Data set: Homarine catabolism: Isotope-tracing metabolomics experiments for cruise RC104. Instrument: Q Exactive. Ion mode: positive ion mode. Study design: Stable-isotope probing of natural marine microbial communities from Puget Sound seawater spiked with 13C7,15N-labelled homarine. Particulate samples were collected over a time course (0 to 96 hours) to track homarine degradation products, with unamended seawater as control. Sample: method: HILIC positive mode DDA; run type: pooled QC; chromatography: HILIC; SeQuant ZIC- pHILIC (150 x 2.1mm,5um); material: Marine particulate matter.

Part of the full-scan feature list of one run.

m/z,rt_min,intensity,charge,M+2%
205.9936,14.70,1.1e4,-,-
297.8970,14.70,8.8e3,-,-
355.3677,14.70,8.6e3,-,-
182.0329,14.72,3.8e4,-,-
216.0935,14.72,1.8e4,-,-
193.1333,14.72,1.2e4,-,-
139.0280,14.72,1.0e4,-,-
96.0447,14.72,7.8e3,-,-
266.9764,14.72,7.6e3,-,-
281.9195,14.73,1.3e4,-,-
209.0476,14.73,8.0e3,-,-
170.0268,14.75,9.6e3,-,-
143.0035,14.75,9.1e3,-,-
441.9378,14.75,8.0e3,-,-
386.9308,14.78,2.0e4,-,-
290.2686,14.78,7.6e3,-,-
182.0332,14.82,3.8e4,-,-
322.9459,14.82,2.8e4,-,-
175.1228,14.82,1.0e4,-,-
72.0775,14.82,8.9e3,-,-
74.0929,14.82,8.5e3,-,-
400.9113,14.85,2.3e4,-,-
286.0006,14.85,1.7e4,-,-
83.0560,14.85,1.2e4,-,-
135.0473,14.85,1.1e4,-,-
115.0601,14.87,1.9e4,-,-
113.0711,14.87,9.8e3,-,-
140.9969,14.89,4.9e4,-,-
202.0853,14.89,2.3e4,-,-
215.0889,14.89,2.0e4,-,-
167.0430,14.89,1.3e4,-,-
142.0478,14.89,1.2e4,-,-
392.2869,14.89,9.2e3,-,-
199.1691,14.89,7.6e3,-,-
270.1478,14.92,3.9e4,-,-
189.0901,14.92,2.7e4,-,-
257.1525,14.92,2.0e4,-,-
286.9664,14.93,1.1e4,-,-
73.0784,14.93,7.8e3,-,-
186.1850,14.93,7.8e3,-,-
95.0495,14.96,4.7e4,-,-
187.1262,14.96,1.1e4,-,-
76.0762,14.96,9.7e3,-,-
142.9384,14.98,1.5e4,-,-
209.0699,14.98,7.9e3,-,-
142.1225,14.98,7.8e3,-,-
284.0032,15.00,5.2e4,1,-
364.9444,15.00,2.3e4,-,-
350.9641,15.00,2.1e4,-,-
349.9674,15.00,1.9e4,-,-
442.8826,15.00,1.4e4,-,-
516.8501,15.00,1.1e4,-,-
83.0393,15.00,8.2e3,-,-
74.1011,15.00,7.8e3,-,-
468.9036,15.03,1.4e4,-,-
123.3942,15.03,1.1e4,-,-
139.0280,15.03,1.1e4,-,-
164.6118,15.03,8.5e3,-,-
236.0737,15.05,1.3e4,-,-
157.9792,15.05,1.3e4,-,-
344.9153,15.05,9.4e3,-,-
75.0940,15.05,8.8e3,-,-
242.9768,15.07,2.5e4,-,-
225.9795,15.07,1.2e4,-,-
473.9630,15.10,1.6e4,-,-
74.5311,15.10,1.1e4,-,-
290.2685,15.10,8.7e3,-,-
484.8809,15.10,8.5e3,-,-
240.9562,15.12,2.2e4,-,-
304.9770,15.12,1.3e4,-,-
223.9448,15.14,1.5e4,-,-
141.0061,15.14,1.4e4,-,-
284.9666,15.14,1.2e4,-,-
283.9698,15.14,9.8e3,-,-
474.9643,15.14,8.9e3,-,-
169.0469,15.17,7.8e3,-,-
258.9543,15.19,3.0e4,-,-
281.9351,15.19,1.0e4,-,-
166.0732,15.19,9.9e3,-,-
74.0327,15.19,9.4e3,-,-
198.1275,15.19,7.8e3,-,-
123.0315,15.21,3.4e4,-,-
141.0063,15.21,2.1e4,-,-
123.3939,15.21,1.7e4,-,-
396.3942,15.21,1.5e4,-,-
450.9469,15.21,1.0e4,-,-
489.9405,15.21,8.2e3,-,-
357.9710,15.23,1.4e4,-,-
344.9548,15.23,9.5e3,-,-
186.0163,15.23,8.3e3,-,-
204.9947,15.26,2.5e4,-,-
341.9936,15.26,1.3e4,-,-
475.9603,15.26,7.9e3,-,-
282.9692,15.28,3.4e4,-,-
102.5358,15.28,2.2e4,-,-
298.9467,15.28,2.0e4,-,-
164.0533,15.28,1.8e4,-,-
241.9427,15.28,1.5e4,-,-
142.0478,15.28,1.4e4,-,-
184.0747,15.28,8.9e3,-,-
319.1144,15.30,1.4e4,-,-
226.9763,15.30,1.3e4,-,-
327.9930,15.30,1.2e4,-,-
359.1379,15.30,9.2e3,-,-
315.9582,15.30,7.9e3,-,-
158.9859,15.33,1.5e4,-,-
257.9202,15.33,1.2e4,-,-
214.0694,15.33,1.1e4,-,-
123.3942,15.33,9.7e3,-,-
123.0152,15.35,1.0e4,-,-
153.0504,15.35,9.8e3,-,-
181.1625,15.35,7.8e3,-,-
123.0488,15.40,4.4e4,-,-
139.0280,15.40,1.5e4,-,-
83.0657,15.40,1.1e4,-,-
214.1090,15.40,1.0e4,-,-
536.1645,15.40,7.7e3,-,-
199.1883,15.40,7.6e3,-,-
154.0047,15.40,7.6e3,-,-
123.0319,15.42,3.4e4,-,-
123.0654,15.42,1.0e4,-,-
72.0853,15.42,9.7e3,-,-
74.1011,15.42,9.0e3,-,-
186.1850,15.42,8.8e3,-,-
96.0447,15.42,8.5e3,-,-
160.0226,15.42,8.2e3,-,-
106.0528,15.47,9.4e3,-,-
99.0556,15.47,7.8e3,-,-
158.1538,15.49,8.9e3,-,-
83.0176,15.49,8.6e3,-,-
284.1964,15.51,2.8e4,-,-
307.9558,15.51,8.0e3,-,-
308.0905,15.53,1.1e4,-,-
115.0948,15.53,9.7e3,-,-
406.9159,15.53,7.6e3,-,-
204.9946,15.56,2.2e4,-,-
123.0656,15.56,1.0e4,-,-
95.0188,15.56,7.7e3,-,-
195.0249,15.58,3.4e4,-,-
137.0559,15.60,9.0e3,-,-
99.9709,15.60,7.9e3,-,-
142.0018,15.63,9.2e3,-,-
123.0155,15.65,1.1e4,-,-
117.1136,15.65,9.2e3,-,-
215.0888,15.67,2.3e4,-,-
162.9843,15.67,8.6e3,-,-
156.9824,15.69,2.0e4,-,-
123.3941,15.69,1.2e4,-,-
125.0469,15.69,1.2e4,-,-
214.1092,15.69,1.0e4,-,-
219.0471,15.69,8.0e3,-,-
83.0658,15.69,7.9e3,-,-
103.0869,15.72,1.5e4,-,-
143.0035,15.72,8.5e3,-,-
83.0561,15.72,7.8e3,-,-
312.0158,15.74,7.5e3,-,-
142.0478,15.76,1.4e4,-,-
375.1155,15.76,8.7e3,-,-
167.1065,15.76,8.5e3,-,-
340.9596,15.76,8.1e3,-,-
383.3990,15.79,3.5e4,-,-
203.1501,15.79,1.3e4,-,-
160.0123,15.79,1.0e4,-,-
117.1023,15.79,7.7e3,-,-
225.9795,15.79,7.7e3,-,-
101.0280,15.79,7.6e3,-,-
517.8908,15.79,7.6e3,-,-
74.5311,15.81,9.8e3,-,-
147.0076,15.86,8.5e3,-,-
112.0507,15.88,9.0e3,-,-
164.6118,15.88,7.9e3,-,-
296.0454,15.92,9.7e3,-,-
95.0859,15.92,7.6e3,-,-
256.9754,15.95,1.0e4,-,-
193.1334,15.95,9.8e3,-,-
125.1073,15.97,1.2e4,-,-
61.0403,16.00,3.4e4,-,-
88.0889,16.02,8.8e3,-,-
101.0280,16.02,8.4e3,-,-
162.9843,16.04,8.6e3,-,-
246.0210,16.06,1.5e4,-,-
115.0601,16.06,1.4e4,-,-
200.0340,16.06,1.0e4,-,-
132.1018,16.09,2.0e4,-,-
106.0378,16.09,1.1e4,-,-
252.1437,16.09,9.6e3,-,-
184.0744,16.09,9.2e3,-,-
137.0558,16.09,8.4e3,-,-
133.0634,16.09,7.5e3,-,-
91.5428,16.11,8.9e3,-,-
159.0159,16.11,8.4e3,-,-
195.9741,16.14,4.0e4,-,-
141.0219,16.14,8.6e3,-,-
418.9512,16.14,8.3e3,-,-
197.1282,16.14,7.5e3,-,-
286.9850,16.16,8.2e3,-,-
498.9496,16.18,8.2e3,-,-
290.2684,16.20,7.8e3,-,-
255.9620,16.20,7.7e3,-,-
113.0711,16.20,7.6e3,-,-
